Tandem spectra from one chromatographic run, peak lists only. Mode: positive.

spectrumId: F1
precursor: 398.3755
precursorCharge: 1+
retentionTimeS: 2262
mass: [267.1842, 299.2374, 310.2220, 325.0871, 337.3175, 338.3213, 340.3986, 342.3021, 352.3819, 353.3414, 356.2859, 363.3586, 366.4520, 367.3777, 368.3864, 380.3948, 381.3732, 382.2711]
RelativeIntensity: [13, 51, 6, 5, 5, 86, 7, 8, 59, 6, 9, 16, 6, 7, 14, 100, 43, 6]

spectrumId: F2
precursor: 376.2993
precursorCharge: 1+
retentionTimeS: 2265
mass: [83.0948, 95.8935, 110.0983, 113.0159, 137.1754, 141.1196, 157.1695, 178.2222, 283.2815, 292.2761, 302.2888, 313.3899, 316.2941, 331.2462, 341.2935, 357.4158, 358.3276, 359.2748]
RelativeIntensity: [6, 6, 6, 6, 5, 6, 6, 15, 7, 7, 6, 5, 6, 8, 41, 9, 62, 100]

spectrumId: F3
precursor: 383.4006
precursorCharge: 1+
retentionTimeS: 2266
mass: [223.0717, 253.2227, 271.2153, 285.3395, 295.2143, 305.2545, 309.2895, 323.2560, 324.3860, 325.2388, 327.1873, 337.3549, 341.3371, 347.2632, 353.8185, 355.4134, 365.3340, 366.3158]
RelativeIntensity: [7, 7, 6, 35, 11, 7, 9, 16, 7, 6, 8, 8, 8, 14, 6, 24, 100, 14]

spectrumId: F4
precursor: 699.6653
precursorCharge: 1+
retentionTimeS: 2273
mass: [579.6609, 598.7736, 601.6939, 602.6036, 607.6483, 612.4837, 614.6066, 623.4978, 625.4816, 639.3728, 640.5695, 641.5779, 656.6265, 665.6569, 667.7252, 681.5278, 682.5391, 699.6705]
RelativeIntensity: [17, 9, 32, 8, 8, 12, 11, 11, 12, 12, 8, 32, 10, 7, 14, 41, 33, 100]

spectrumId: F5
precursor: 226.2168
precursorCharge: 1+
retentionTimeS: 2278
mass: [86.1177, 100.1227, 142.1413, 150.1503, 156.2032, 166.1875, 167.1936, 170.1483, 180.2005, 208.1291, 209.1886, 210.0042]
RelativeIntensity: [8, 7, 3, 6, 3, 11, 25, 4, 2, 10, 100, 4]

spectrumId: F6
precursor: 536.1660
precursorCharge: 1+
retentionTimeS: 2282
mass: [149.0449, 167.0555, 221.0842, 223.0634, 225.0430, 239.0947, 281.0512, 299.0619, 326.9654, 341.0178, 344.9764, 355.0694, 359.0286, 415.0366, 503.1084]
RelativeIntensity: [47, 15, 10, 9, 4, 6, 53, 100, 4, 8, 20, 2, 15, 43, 3]

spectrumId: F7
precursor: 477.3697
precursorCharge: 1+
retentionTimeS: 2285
mass: [269.2552, 361.3759, 377.3090, 389.2660, 401.4287, 403.3323, 415.3242, 417.3079, 418.4951, 419.4302, 420.5151, 421.4000, 433.3141, 441.5154, 445.4120, 459.4375, 460.3247, 468.6572]
RelativeIntensity: [5, 5, 6, 5, 7, 9, 5, 8, 5, 10, 6, 11, 6, 9, 16, 100, 33, 5]

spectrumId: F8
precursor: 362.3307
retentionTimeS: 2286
mass: [93.0408, 116.0532, 149.8877, 238.0299, 306.1337, 344.3258, 362.3337]
RelativeIntensity: [3, 19, 2, 3, 13, 3, 100]

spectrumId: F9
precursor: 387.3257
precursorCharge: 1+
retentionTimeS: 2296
mass: [173.1218, 201.1099, 202.1707, 219.1375, 255.1591, 269.3382, 331.2773, 369.3373, 370.3598]
RelativeIntensity: [7, 100, 2, 8, 2, 3, 5, 16, 36]

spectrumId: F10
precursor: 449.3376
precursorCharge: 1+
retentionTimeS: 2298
mass: [123.1223, 207.2034, 305.2144, 349.3773, 361.4200, 363.8645, 365.2789, 389.2860, 391.3434, 392.4489, 393.3912, 403.4389, 405.4164, 413.4021, 421.4472, 431.4332, 432.2495, 433.1609]
RelativeIntensity: [3, 3, 5, 4, 8, 4, 4, 9, 11, 5, 10, 9, 8, 8, 4, 100, 14, 13]

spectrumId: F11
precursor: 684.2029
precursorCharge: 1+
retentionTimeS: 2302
mass: [149.0449, 167.0555, 184.0730, 221.0841, 223.0633, 225.0428, 239.0947, 266.9986, 281.0510, 285.0094, 299.0616, 324.9874, 341.0179, 355.0699, 359.0286, 400.9844, 418.9949, 429.0888]
RelativeIntensity: [41, 13, 7, 34, 7, 40, 24, 4, 13, 35, 21, 7, 47, 30, 100, 13, 10, 6]

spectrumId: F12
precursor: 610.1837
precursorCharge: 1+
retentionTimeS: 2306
mass: [149.0449, 167.0554, 221.0842, 225.0428, 239.0948, 266.9990, 281.0512, 285.0096, 299.0618, 344.9764, 355.0699, 400.9850, 415.0367, 418.9952, 489.0556]
RelativeIntensity: [17, 5, 25, 3, 16, 3, 11, 28, 22, 5, 100, 10, 10, 8, 2]

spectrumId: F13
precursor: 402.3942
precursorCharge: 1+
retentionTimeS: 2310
mass: [97.0913, 111.1097, 115.0224, 143.1901, 151.0893, 183.1481, 271.2941, 283.3330, 314.3409, 325.2411, 329.2527, 339.2450, 342.4248, 343.2239, 357.3679, 367.3065, 384.3728, 385.2625]
RelativeIntensity: [8, 4, 100, 4, 5, 5, 5, 8, 6, 9, 8, 9, 10, 5, 4, 17, 48, 80]

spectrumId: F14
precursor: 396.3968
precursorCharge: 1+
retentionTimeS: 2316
mass: [128.0208, 210.1489, 224.2061, 267.7610, 282.3397, 284.7095, 293.2663, 320.6689, 322.3801, 323.4002, 335.7242, 337.3887, 351.3943, 352.3380, 354.4218, 361.3129, 378.3900, 379.3779]
RelativeIntensity: [3, 3, 3, 4, 5, 4, 3, 3, 4, 100, 6, 7, 4, 5, 41, 6, 80, 41]

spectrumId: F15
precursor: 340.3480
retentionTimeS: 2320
mass: [199.2036, 213.2289, 241.2695, 255.1519, 256.3122, 303.3271, 305.3687, 323.3790, 324.2299]
RelativeIntensity: [2, 2, 3, 2, 3, 3, 44, 100, 3]

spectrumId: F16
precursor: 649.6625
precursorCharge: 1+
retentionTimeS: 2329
mass: [312.3187, 338.3611, 443.3432, 491.4666, 517.4205, 537.4015, 551.6714, 561.4152, 575.4279, 587.4332, 589.6483, 591.2341, 593.4203, 605.4653, 631.6439, 632.5453]
RelativeIntensity: [100, 9, 2, 3, 2, 2, 3, 2, 2, 4, 5, 4, 2, 2, 16, 7]

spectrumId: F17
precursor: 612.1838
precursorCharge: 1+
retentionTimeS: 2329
mass: [149.0450, 221.0843, 223.0805, 239.0948, 281.0512, 283.0488, 285.0097, 286.0098, 287.0064, 299.0621, 300.0628, 301.0587, 355.0701, 356.0705, 357.0677, 402.9832, 417.0350, 420.9929]
RelativeIntensity: [24, 25, 13, 18, 10, 9, 25, 11, 20, 18, 9, 15, 62, 39, 100, 13, 12, 8]

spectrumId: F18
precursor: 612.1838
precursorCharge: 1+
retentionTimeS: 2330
mass: [221.1330, 223.1732, 281.2318, 282.1422, 283.1810, 355.1500, 356.1746, 357.1622, 357.9986, 371.3264, 372.1671, 373.1658, 527.2331, 552.6855, 579.1671, 593.7134, 594.6557, 595.5083]
RelativeIntensity: [3, 3, 3, 2, 3, 48, 35, 100, 2, 4, 2, 6, 2, 2, 10, 3, 10, 13]

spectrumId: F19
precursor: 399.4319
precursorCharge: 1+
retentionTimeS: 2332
mass: [98.9844, 101.0598, 101.0962, 111.0443, 123.1172, 129.0547, 143.0107, 183.0623, 199.0731, 213.0541, 231.1742, 255.1961, 267.1225, 299.1624, 312.3188, 353.3615, 371.0681, 381.3920]
RelativeIntensity: [12, 39, 13, 97, 8, 68, 20, 7, 100, 15, 29, 7, 11, 18, 7, 10, 7, 49]

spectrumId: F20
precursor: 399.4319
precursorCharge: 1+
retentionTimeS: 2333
mass: [111.0518, 128.9526, 199.0983, 231.1570, 251.2021, 255.1655, 267.1617, 269.2151, 273.1497, 299.1412, 300.2050, 311.3269, 339.1896, 341.2644, 353.3471, 363.3780, 381.3447, 382.3052]
RelativeIntensity: [4, 14, 8, 17, 3, 100, 4, 4, 31, 73, 6, 8, 7, 3, 7, 3, 48, 6]

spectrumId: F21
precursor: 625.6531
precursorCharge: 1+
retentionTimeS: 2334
mass: [312.3652, 339.3128, 341.3749, 403.3344, 411.2717, 493.4908, 509.2369, 541.2856, 551.4543, 565.5778, 566.7075, 567.5195, 569.4448, 581.3534, 590.6447, 607.5425, 608.5593, 609.3865]
RelativeIntensity: [100, 3, 4, 2, 2, 3, 4, 2, 3, 7, 2, 8, 2, 2, 2, 19, 5, 3]

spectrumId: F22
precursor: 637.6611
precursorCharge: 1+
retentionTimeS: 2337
mass: [326.3562, 327.1277, 553.1521, 577.4788, 579.4590, 581.3685, 582.3064, 619.4746, 620.4008, 629.0039]
RelativeIntensity: [100, 2, 3, 3, 2, 30, 6, 11, 6, 3]

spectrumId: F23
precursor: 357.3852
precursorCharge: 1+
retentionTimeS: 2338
mass: [113.0954, 115.0659, 133.1125, 163.1304, 225.1620, 233.2502, 245.2111, 269.1234, 283.1133, 295.3166, 297.1330, 301.1625, 312.3336, 313.0822, 321.2164, 325.3515, 339.1836, 340.1505]
RelativeIntensity: [8, 23, 13, 8, 17, 6, 68, 6, 6, 7, 13, 12, 100, 6, 15, 6, 95, 24]

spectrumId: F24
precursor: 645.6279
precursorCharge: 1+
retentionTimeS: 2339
mass: [181.0847, 212.1055, 350.9137, 398.8020, 399.7500, 446.1705, 470.0450, 488.1933, 489.2054, 504.6928, 571.6178, 576.7750]
RelativeIntensity: [17, 20, 13, 14, 12, 18, 16, 23, 100, 13, 14, 18]

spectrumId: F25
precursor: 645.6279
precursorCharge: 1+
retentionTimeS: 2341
mass: [334.3140, 335.2593, 488.3406, 489.2225, 490.3621, 533.5484, 561.1924, 584.8942, 585.5970, 587.5503, 598.6986, 601.4534, 609.6291, 613.4238, 627.5485, 628.5997, 629.5700, 636.8801]
RelativeIntensity: [100, 5, 11, 25, 9, 11, 4, 5, 3, 9, 4, 4, 5, 5, 24, 17, 5, 4]

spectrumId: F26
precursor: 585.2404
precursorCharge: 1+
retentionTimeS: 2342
mass: [211.1308, 339.8955, 371.2693, 566.7506, 568.0960, 569.0106]
RelativeIntensity: [16, 11, 3, 6, 100, 2]

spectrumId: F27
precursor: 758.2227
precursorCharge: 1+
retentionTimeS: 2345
mass: [124.9997, 149.0448, 167.0556, 184.0732, 221.0843, 225.0428, 239.0945, 281.0511, 283.2628, 285.0097, 299.0617, 324.9859, 326.9647, 341.0175, 344.9763, 355.0688, 359.0284, 415.0369]
RelativeIntensity: [5, 43, 11, 100, 19, 22, 13, 31, 3, 14, 56, 3, 3, 17, 19, 10, 39, 12]

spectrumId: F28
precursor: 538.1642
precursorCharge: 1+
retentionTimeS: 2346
mass: [149.0449, 151.0415, 167.0555, 221.0842, 223.0650, 281.0514, 282.0512, 283.0484, 299.0619, 300.0624, 301.0591, 343.0161, 344.9761, 346.9745, 361.0260, 415.0359, 416.0369, 417.0349]
RelativeIntensity: [77, 18, 20, 10, 12, 43, 20, 48, 77, 39, 100, 10, 11, 25, 20, 11, 11, 76]

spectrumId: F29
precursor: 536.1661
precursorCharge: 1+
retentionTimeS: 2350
mass: [147.0657, 149.0450, 167.0556, 221.0844, 223.0636, 225.0430, 239.0950, 281.0514, 299.0620, 326.9659, 341.0182, 344.9767, 355.0709, 359.0289, 415.0369, 503.1096]
RelativeIntensity: [2, 49, 14, 10, 10, 3, 6, 58, 100, 4, 7, 21, 2, 16, 45, 3]

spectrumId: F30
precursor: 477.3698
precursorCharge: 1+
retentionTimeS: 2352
mass: [209.2028, 329.2761, 335.2595, 379.2273, 389.3492, 393.1843, 403.1696, 417.3392, 419.3551, 421.3642, 431.3935, 433.4507, 435.4449, 441.4597, 442.2631, 459.4153, 460.3227, 461.2348]
RelativeIntensity: [5, 6, 4, 4, 3, 6, 5, 7, 6, 7, 4, 9, 4, 6, 7, 100, 37, 5]

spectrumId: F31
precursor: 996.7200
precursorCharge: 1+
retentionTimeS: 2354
mass: [227.1737, 255.2077, 255.9984, 359.4110, 487.4957, 515.4847, 559.4453, 979.1003, 979.8138]
RelativeIntensity: [66, 100, 3, 3, 6, 5, 3, 4, 22]

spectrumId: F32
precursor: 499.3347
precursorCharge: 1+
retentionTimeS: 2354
mass: [331.1460, 387.2085, 443.2711, 499.3330]
RelativeIntensity: [12, 56, 100, 2]

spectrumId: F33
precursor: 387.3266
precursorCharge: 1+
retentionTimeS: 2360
mass: [173.1149, 201.1146, 202.0235, 217.2172, 219.1370, 243.2214, 327.2036, 331.1561, 369.3117, 370.3409]
RelativeIntensity: [9, 100, 5, 3, 12, 3, 3, 10, 24, 4]

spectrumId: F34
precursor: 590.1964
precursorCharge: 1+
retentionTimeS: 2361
mass: [277.2955, 406.3900, 487.3339, 488.4461, 505.2632, 527.5752, 528.4671, 529.6707, 530.5296, 531.4689, 532.5038, 546.2692, 554.5273, 557.4846, 558.6484, 571.6084, 572.6304, 573.5316]
RelativeIntensity: [4, 3, 3, 3, 4, 3, 5, 6, 6, 5, 5, 5, 4, 4, 3, 17, 41, 100]

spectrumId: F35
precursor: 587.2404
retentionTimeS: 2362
mass: [212.2326, 213.2639, 340.1537, 341.2115, 342.0541, 371.2521, 469.4954, 499.4185, 502.2393, 513.3355, 526.6042, 527.4500, 529.5253, 551.5609, 568.6156, 569.6534, 570.3253, 571.5452]
RelativeIntensity: [6, 3, 5, 4, 14, 3, 5, 4, 3, 3, 4, 13, 6, 5, 9, 39, 100, 8]

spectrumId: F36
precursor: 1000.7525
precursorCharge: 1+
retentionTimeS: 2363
mass: [227.2006, 255.2319]
RelativeIntensity: [96, 100]

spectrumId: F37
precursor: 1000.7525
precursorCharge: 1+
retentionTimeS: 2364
mass: [227.1758, 227.9701, 255.2371, 271.2610, 299.2360, 315.3124, 359.4034, 387.4299, 431.4608, 689.5748, 982.8279, 983.9330]
RelativeIntensity: [57, 2, 100, 5, 6, 2, 5, 7, 2, 2, 3, 12]

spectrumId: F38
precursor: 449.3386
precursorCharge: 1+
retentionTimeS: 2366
mass: [165.0537, 183.1222, 191.1739, 291.3107, 305.3011, 333.2719, 351.3354, 375.3020, 389.3618, 391.4668, 393.2756, 403.4797, 405.4338, 413.4014, 417.5137, 431.3815, 432.3275, 433.1596]
RelativeIntensity: [18, 13, 4, 7, 5, 4, 5, 6, 9, 8, 7, 4, 4, 9, 6, 100, 11, 8]

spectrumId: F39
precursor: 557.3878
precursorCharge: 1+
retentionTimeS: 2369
mass: [251.1967, 399.2846, 409.5044, 427.4147, 469.2926, 472.2480, 483.2942, 494.2890, 497.3143, 499.4177, 501.2478, 513.2898, 521.3856, 525.4758, 538.7070, 539.5165, 540.4805, 549.3351]
RelativeIntensity: [11, 11, 10, 15, 17, 11, 9, 10, 23, 26, 36, 10, 17, 15, 21, 100, 74, 34]

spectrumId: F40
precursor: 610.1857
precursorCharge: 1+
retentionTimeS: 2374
mass: [149.0450, 167.0555, 221.0843, 225.0427, 239.0950, 266.9988, 281.0512, 285.0098, 299.0619, 344.9768, 355.0702, 400.9849, 415.0368, 418.9956, 489.0563]
RelativeIntensity: [17, 5, 26, 3, 16, 3, 12, 28, 22, 6, 100, 10, 9, 7, 2]

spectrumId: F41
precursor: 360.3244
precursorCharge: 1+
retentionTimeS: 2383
mass: [88.0531, 109.1335, 116.0279, 117.0790, 136.1508, 150.9313, 208.1752, 247.2921, 272.1623, 275.0336, 282.0517, 301.2307, 305.2207, 316.2195, 325.2093, 342.3683, 343.2995, 344.3043]
RelativeIntensity: [8, 8, 62, 10, 9, 8, 9, 7, 8, 9, 8, 9, 16, 7, 17, 87, 100, 13]

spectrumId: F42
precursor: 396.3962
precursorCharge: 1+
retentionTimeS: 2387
mass: [131.1198, 209.0592, 297.1674, 298.3272, 310.3701, 311.1908, 332.3762, 336.3845, 337.2345, 338.2738, 339.2829, 340.2293, 350.3825, 354.3286, 360.4040, 361.2664, 378.3047, 379.3280]
RelativeIntensity: [5, 8, 4, 7, 5, 9, 6, 19, 11, 5, 8, 8, 8, 9, 10, 6, 100, 51]

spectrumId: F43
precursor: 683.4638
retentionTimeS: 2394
mass: [281.1269, 295.1116, 341.0457, 351.3080, 355.1441, 357.2282, 371.0811, 429.1283, 494.4442, 552.7706, 606.8176, 623.4675, 624.5498, 625.4017, 651.1309, 665.5538, 666.4559, 667.1232]
RelativeIntensity: [3, 3, 19, 3, 27, 3, 4, 100, 4, 11, 3, 4, 6, 4, 3, 15, 17, 3]

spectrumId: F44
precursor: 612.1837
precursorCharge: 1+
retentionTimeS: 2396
mass: [149.0450, 167.0555, 221.0843, 223.0805, 239.0950, 241.0921, 281.0516, 283.0483, 285.0097, 286.0099, 287.0068, 299.0619, 300.0620, 301.0591, 355.0700, 356.0706, 357.0677, 402.9828]
RelativeIntensity: [66, 25, 62, 26, 36, 19, 25, 22, 100, 42, 75, 45, 21, 38, 61, 41, 99, 28]

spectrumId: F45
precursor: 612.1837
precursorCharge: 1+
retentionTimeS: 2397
mass: [221.1157, 281.1137, 282.2054, 283.0907, 355.1571, 356.1532, 357.1222, 358.1110, 371.1758, 372.1954, 373.1693, 417.1435, 579.1872, 593.4554, 594.6136, 595.5434]
RelativeIntensity: [5, 4, 3, 4, 58, 42, 100, 2, 4, 2, 4, 2, 10, 4, 10, 10]

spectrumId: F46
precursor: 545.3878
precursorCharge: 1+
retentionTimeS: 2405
mass: [377.4315, 415.3213, 433.2986, 457.4211, 469.4738, 471.4763, 484.8315, 485.5601, 487.5355, 488.6691, 489.5456, 500.4942, 501.3965, 509.6133, 510.4693, 526.6983, 527.5560, 528.5062]
RelativeIntensity: [11, 11, 12, 14, 18, 24, 19, 17, 15, 10, 40, 11, 13, 19, 11, 27, 100, 38]

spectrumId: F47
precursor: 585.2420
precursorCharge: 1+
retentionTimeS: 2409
mass: [211.2145, 247.0878, 311.3098, 340.0345, 355.3434, 371.2404, 472.6859, 485.3480, 496.5199, 500.2700, 525.4399, 527.4229, 549.3668, 552.5718, 553.5646, 566.8624, 568.0751, 568.9444]
RelativeIntensity: [15, 3, 4, 8, 3, 7, 4, 3, 3, 5, 5, 4, 5, 51, 32, 15, 100, 4]

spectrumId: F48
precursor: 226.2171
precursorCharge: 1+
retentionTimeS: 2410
mass: [122.1261, 124.1045, 126.0688, 127.1673, 136.0671, 138.1405, 141.1529, 149.1318, 150.0567, 154.1796, 165.1735, 166.0731, 167.1420, 184.2248, 194.1476, 198.2277, 208.1301, 209.1901]
RelativeIntensity: [3, 2, 2, 2, 5, 3, 11, 2, 31, 5, 3, 37, 100, 3, 4, 3, 25, 13]

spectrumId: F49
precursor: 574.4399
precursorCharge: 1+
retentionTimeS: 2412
mass: [386.4269, 443.2599, 444.2537, 487.4742, 488.8661, 514.4232, 515.3491, 516.3223, 517.4698, 529.4083, 531.4772, 532.4236, 538.6457, 540.2042, 542.5830, 555.6080, 556.5596, 557.5325]
RelativeIntensity: [11, 24, 32, 21, 17, 29, 38, 14, 23, 13, 16, 16, 26, 11, 15, 11, 100, 45]

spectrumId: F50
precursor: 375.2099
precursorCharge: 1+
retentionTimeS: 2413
mass: [149.1312, 151.0332, 189.1560, 217.1736, 261.2239, 263.1455, 317.3141, 318.2360, 319.1434, 320.1418, 347.3411, 357.2786, 358.2679, 359.2829]
RelativeIntensity: [3, 3, 3, 2, 3, 3, 3, 2, 100, 3, 2, 21, 4, 16]

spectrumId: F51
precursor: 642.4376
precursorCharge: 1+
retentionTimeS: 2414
mass: [284.3412, 413.4587, 501.4537, 518.6931, 519.4829, 557.3466, 582.4497, 607.5932, 624.5909, 625.5125]
RelativeIntensity: [4, 5, 10, 2, 29, 2, 3, 5, 12, 100]

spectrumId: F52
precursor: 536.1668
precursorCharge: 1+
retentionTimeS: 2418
mass: [149.0450, 167.0555, 221.0844, 223.0636, 225.0432, 239.0950, 281.0514, 299.0620, 326.9654, 341.0179, 344.9767, 355.0707, 359.0289, 415.0368, 503.1075]
RelativeIntensity: [48, 15, 9, 10, 3, 6, 54, 100, 4, 8, 20, 2, 16, 43, 3]

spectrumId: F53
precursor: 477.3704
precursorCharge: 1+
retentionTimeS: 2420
mass: [151.1464, 255.2727, 335.4014, 345.1772, 357.1859, 403.4878, 415.4174, 416.7636, 419.4124, 420.4878, 431.4997, 441.5260, 442.4625, 447.2962, 459.4400, 460.3361, 461.2350, 468.9233]
RelativeIntensity: [7, 10, 5, 4, 5, 12, 5, 4, 17, 4, 9, 9, 4, 4, 100, 52, 8, 6]

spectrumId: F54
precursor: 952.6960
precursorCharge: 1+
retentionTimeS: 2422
mass: [227.1824, 255.2550, 387.2986, 487.5065, 515.5472, 531.5802, 559.4976, 934.9176, 935.8857]
RelativeIntensity: [71, 100, 2, 2, 3, 3, 2, 2, 21]

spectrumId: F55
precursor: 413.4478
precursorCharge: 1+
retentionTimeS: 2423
mass: [95.0856, 101.0604, 106.9081, 109.1012, 111.0443, 129.0548, 171.0054, 189.0162, 209.0800, 301.1416, 302.1445, 310.3116, 325.1645, 327.3419, 357.2380, 366.3735, 395.3601]
RelativeIntensity: [4, 5, 2, 3, 11, 9, 14, 23, 3, 100, 8, 3, 4, 4, 3, 3, 3]

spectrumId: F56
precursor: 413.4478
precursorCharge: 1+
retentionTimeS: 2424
mass: [129.1465, 245.2779, 255.1852, 267.2404, 269.2035, 287.2552, 301.2594, 302.2685, 311.3077, 325.3082, 339.2364, 353.3762, 355.2429, 357.3351, 367.3930, 381.3971, 395.4677, 396.3312]
RelativeIntensity: [7, 8, 32, 7, 36, 12, 44, 7, 10, 7, 5, 23, 12, 9, 8, 11, 100, 21]

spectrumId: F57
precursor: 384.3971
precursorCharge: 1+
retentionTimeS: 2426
mass: [170.2080, 252.1810, 269.3036, 311.1954, 323.3867, 324.1631, 325.2767, 338.3221, 342.4022, 349.3255, 366.3976, 367.3472]
RelativeIntensity: [2, 2, 2, 3, 100, 14, 4, 6, 4, 4, 47, 46]

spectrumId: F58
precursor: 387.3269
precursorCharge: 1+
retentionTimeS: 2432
mass: [173.1645, 187.1900, 201.1385, 201.8394, 217.2485, 219.1756, 243.2641, 255.1634, 331.1951, 369.2608, 370.3719]
RelativeIntensity: [13, 2, 100, 4, 4, 9, 7, 2, 4, 18, 5]

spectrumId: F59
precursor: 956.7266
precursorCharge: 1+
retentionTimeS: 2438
mass: [227.1921, 228.1004, 255.2134, 256.0615, 271.1889, 283.3222, 299.3496, 359.3925, 387.3729, 871.4412, 938.8477, 939.8258]
RelativeIntensity: [75, 3, 100, 4, 5, 3, 5, 3, 7, 2, 3, 10]

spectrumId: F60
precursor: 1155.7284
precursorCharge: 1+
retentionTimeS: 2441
mass: [619.3778, 641.6725, 763.7615, 793.7328, 817.8630, 829.3447, 867.0118, 1035.0906, 1051.8737, 1053.6223, 1063.6851, 1111.9722, 1118.0149, 1123.8264, 1125.8604, 1127.1410, 1135.7972, 1138.0125]
RelativeIntensity: [19, 19, 14, 23, 17, 13, 14, 38, 24, 14, 25, 16, 14, 13, 47, 32, 17, 100]

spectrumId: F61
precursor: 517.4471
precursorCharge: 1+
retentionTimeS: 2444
mass: [251.2637, 363.4002, 405.3893, 406.0260, 445.4995, 499.5245, 502.5288]
RelativeIntensity: [2, 16, 100, 5, 5, 3, 13]

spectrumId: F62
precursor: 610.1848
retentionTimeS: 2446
mass: [149.0450, 167.0555, 221.0844, 225.0432, 239.0950, 266.9992, 281.0514, 285.0099, 299.0619, 344.9766, 355.0703, 373.0815, 400.9850, 415.0371, 418.9958]
RelativeIntensity: [23, 7, 31, 4, 21, 5, 15, 48, 28, 7, 100, 2, 13, 9, 10]

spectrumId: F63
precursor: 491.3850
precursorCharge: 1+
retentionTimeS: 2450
mass: [237.2971, 305.3380, 341.1392, 371.2950, 403.2875, 417.4496, 419.3522, 431.3469, 432.1481, 433.4124, 434.3614, 435.3262, 445.5233, 455.5055, 456.3702, 473.4290, 474.2546, 483.2244]
RelativeIntensity: [5, 4, 5, 5, 12, 5, 5, 22, 6, 29, 4, 10, 5, 11, 4, 100, 17, 4]

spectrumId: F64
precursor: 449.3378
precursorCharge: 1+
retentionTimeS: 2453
mass: [109.1295, 123.1296, 207.1443, 291.3626, 335.3469, 336.3884, 351.2187, 361.3780, 363.7357, 375.2084, 389.2821, 403.3300, 406.8104, 413.4665, 419.3901, 431.4464, 432.3882, 433.1759]
RelativeIntensity: [5, 7, 3, 3, 3, 4, 3, 3, 4, 4, 15, 7, 5, 8, 5, 100, 15, 5]

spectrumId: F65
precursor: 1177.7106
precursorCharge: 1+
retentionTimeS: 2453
mass: [724.5590, 884.6053, 885.6110, 886.6130, 1133.7189, 1159.6932, 1177.7101]
RelativeIntensity: [3, 14, 40, 100, 11, 2, 7]

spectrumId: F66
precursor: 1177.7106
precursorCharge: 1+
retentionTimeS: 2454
mass: [884.7839, 885.7727, 886.7439, 887.6914, 1159.9650]
RelativeIntensity: [13, 44, 100, 4, 6]

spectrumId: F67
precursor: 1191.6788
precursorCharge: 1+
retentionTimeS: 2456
mass: [170.9960, 201.0067, 261.0280, 279.0386, 321.0492, 380.2472, 392.2488, 394.2625, 440.2689, 452.2671, 482.2840, 542.2994, 558.4540, 884.6061, 900.5804, 1147.6935, 1173.6635, 1191.6808]
RelativeIntensity: [6, 2, 100, 32, 13, 12, 2, 3, 3, 3, 2, 66, 2, 60, 75, 11, 2, 13]

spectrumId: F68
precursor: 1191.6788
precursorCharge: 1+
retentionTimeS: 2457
mass: [380.3660, 542.3489, 780.6697, 882.7202, 884.7104, 900.6809, 1173.8612]
RelativeIntensity: [2, 17, 5, 4, 38, 100, 13]

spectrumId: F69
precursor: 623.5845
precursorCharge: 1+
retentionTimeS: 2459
mass: [228.2781, 286.2233, 319.3746, 337.2991, 367.2961, 396.3966, 535.3523, 547.5786, 549.5962, 563.5383, 564.4730, 565.5370, 567.4734, 588.7752, 591.4881, 605.5469, 606.6249, 615.1693]
RelativeIntensity: [3, 100, 2, 35, 3, 4, 2, 46, 2, 6, 2, 6, 6, 2, 5, 20, 9, 3]

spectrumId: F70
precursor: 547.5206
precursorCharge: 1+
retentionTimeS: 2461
mass: [210.1537, 210.9956, 227.2419, 513.6639, 529.6166, 530.5590, 531.6130]
RelativeIntensity: [100, 5, 34, 2, 9, 92, 4]

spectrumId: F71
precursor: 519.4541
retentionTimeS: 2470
mass: [364.3821, 365.4388, 389.3273, 405.4949, 406.4132, 407.3843, 408.4541, 431.3849, 435.4288, 445.4283, 459.4202, 461.4190, 463.3898, 483.5653, 501.4841, 502.4513, 503.2873, 504.4934]
RelativeIntensity: [13, 15, 2, 12, 65, 100, 4, 2, 3, 3, 5, 4, 3, 3, 38, 9, 7, 23]

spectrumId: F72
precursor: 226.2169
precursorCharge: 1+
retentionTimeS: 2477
mass: [86.0957, 100.0990, 136.1153, 138.1569, 141.1816, 143.1489, 150.0947, 155.1337, 166.0302, 167.0991, 168.1070, 180.1925, 198.1437, 208.2017, 209.1531]
RelativeIntensity: [12, 17, 3, 5, 15, 2, 29, 4, 42, 100, 5, 6, 4, 43, 22]

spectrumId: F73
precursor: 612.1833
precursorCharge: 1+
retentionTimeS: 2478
mass: [149.0448, 167.0554, 221.0842, 223.0805, 239.0947, 281.0514, 285.0096, 286.0096, 287.0066, 299.0615, 300.0628, 301.0587, 355.0699, 356.0703, 357.0676, 402.9831, 417.0338, 420.9924]
RelativeIntensity: [22, 8, 27, 12, 18, 9, 23, 10, 19, 19, 8, 14, 58, 36, 100, 12, 13, 9]

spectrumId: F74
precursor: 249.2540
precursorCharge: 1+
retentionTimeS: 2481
mass: [118.1330, 132.0910, 189.1706, 207.1924, 231.2820]
RelativeIntensity: [31, 100, 2, 3, 13]

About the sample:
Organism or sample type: Homo sapiens
Instrument: LTQ Orbitrap Velos
Preparation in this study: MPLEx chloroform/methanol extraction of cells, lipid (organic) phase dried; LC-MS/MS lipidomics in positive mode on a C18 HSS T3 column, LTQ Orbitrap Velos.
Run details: time: 0 h; method: lipidomics LC-MS/MS, HSST3 column, positive mode; material: primary lung fibroblasts; treatment: icMERS-CoV infection
Study: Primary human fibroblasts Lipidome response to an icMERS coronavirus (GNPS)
